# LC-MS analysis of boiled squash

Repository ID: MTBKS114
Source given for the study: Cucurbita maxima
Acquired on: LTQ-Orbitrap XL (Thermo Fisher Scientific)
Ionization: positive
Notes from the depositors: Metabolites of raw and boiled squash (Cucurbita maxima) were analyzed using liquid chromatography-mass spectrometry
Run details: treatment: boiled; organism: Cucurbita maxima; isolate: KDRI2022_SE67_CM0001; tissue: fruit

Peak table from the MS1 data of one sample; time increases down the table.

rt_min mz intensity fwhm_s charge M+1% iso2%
18.58 259.081 7.1e4 8 - - -
18.58 562.286 6.6e4 8 1 36 -
18.58 176.092 5.7e4 8 - - -
18.58 427.118 5.7e4 8 - - -
18.61 239.128 2.6e5 8 1 12 -
18.61 355.171 1.2e5 8 - - -
18.64 401.180 4.5e5 8 1 20 -
18.64 564.301 1.5e5 8 1 29 -
18.64 367.211 1.0e5 8 1 19 -
18.64 547.275 1.0e5 8 1 28 -
18.64 423.162 5.6e4 10 - - -
18.66 333.206 8.0e4 8 - - -
18.69 400.217 3.0e5 9 1 18 -
18.69 758.359 1.4e5 9 1 39 -
18.69 396.186 8.2e4 9 - - -
18.69 786.560 8.0e4 7 3 76 -
18.69 461.181 7.4e4 7 - - -
18.69 519.246 6.5e4 7 - - -
18.72 302.207 1.4e5 7 - - -
18.72 376.179 1.1e5 7 - - -
18.72 217.107 7.2e4 9 - - -
18.72 485.259 5.7e4 7 - - -
18.75 384.186 2.4e5 7 - - -
18.75 349.149 1.6e5 7 - - -
18.75 317.211 1.2e5 7 - - -
18.75 335.221 1.0e5 9 - - -
18.75 389.142 6.8e4 9 - - -
18.75 376.045 5.7e4 26 - - -
18.75 192.069 5.7e4 7 - - -
18.78 441.233 3.0e5 9 1 18 -
18.78 138.055 1.0e5 9 - - -
18.78 458.259 7.0e4 9 - - -
18.81 834.375 1.7e5 9 1 42 -
18.81 217.097 8.3e4 9 - - -
18.81 217.155 6.6e4 9 - - -
18.84 762.275 3.1e5 7 1 35 -
18.84 675.322 1.1e5 7 1 30 -
18.84 854.402 9.5e4 7 - - -
18.84 657.312 7.5e4 7 - - -
18.87 320.124 7.9e4 19 - - -
